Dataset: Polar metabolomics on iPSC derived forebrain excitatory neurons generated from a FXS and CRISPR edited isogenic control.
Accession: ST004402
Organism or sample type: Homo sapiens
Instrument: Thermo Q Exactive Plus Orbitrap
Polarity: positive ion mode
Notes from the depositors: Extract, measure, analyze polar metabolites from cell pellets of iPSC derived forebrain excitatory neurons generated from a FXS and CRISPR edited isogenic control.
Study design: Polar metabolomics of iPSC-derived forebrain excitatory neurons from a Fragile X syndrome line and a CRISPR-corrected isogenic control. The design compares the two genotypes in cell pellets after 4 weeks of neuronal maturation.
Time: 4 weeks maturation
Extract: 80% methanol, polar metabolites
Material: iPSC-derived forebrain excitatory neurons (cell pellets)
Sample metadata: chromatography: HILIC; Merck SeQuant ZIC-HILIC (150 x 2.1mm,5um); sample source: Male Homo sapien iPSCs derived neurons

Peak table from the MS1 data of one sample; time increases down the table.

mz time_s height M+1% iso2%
119.086 486 1.4e5 - -
284.106 486 1.3e5 - -
133.063 486 1.0e5 - -
239.048 486 8.2e4 - -
142.123 486 8.1e4 - -
252.144 486 7.7e4 - -
202.108 486 6.7e4 - -
120.077 486 6.5e4 - -
114.128 486 6.1e4 - -
338.050 487 1.5e5 - -
87.056 487 1.4e5 - -
207.107 487 1.0e5 - -
151.097 487 7.2e4 - -
183.160 487 5.8e4 - -
421.132 489 3.0e5 - -
389.179 489 2.3e5 - -
362.083 489 2.2e5 - -
203.223 489 1.7e5 - -
263.146 489 1.4e5 - -
249.156 489 1.2e5 - -
210.134 489 8.3e4 - -
164.093 489 5.9e4 - -
169.097 489 5.0e4 - -
154.059 490 3.7e5 - -
221.018 490 3.5e5 - -
184.073 490 2.8e5 - -
259.107 490 2.3e5 - -
515.213 490 1.7e5 - -
194.077 490 1.4e5 - -
120.091 490 7.7e4 - -
201.160 490 7.1e4 - -
115.050 491 1.5e5 - -
125.082 491 1.2e5 - -
365.207 491 9.4e4 - -
183.149 491 9.1e4 - -
155.118 491 7.2e4 - -
152.082 491 6.9e4 - -
159.149 493 2.6e5 - -
170.033 493 1.5e5 - -
227.125 493 1.5e5 - -
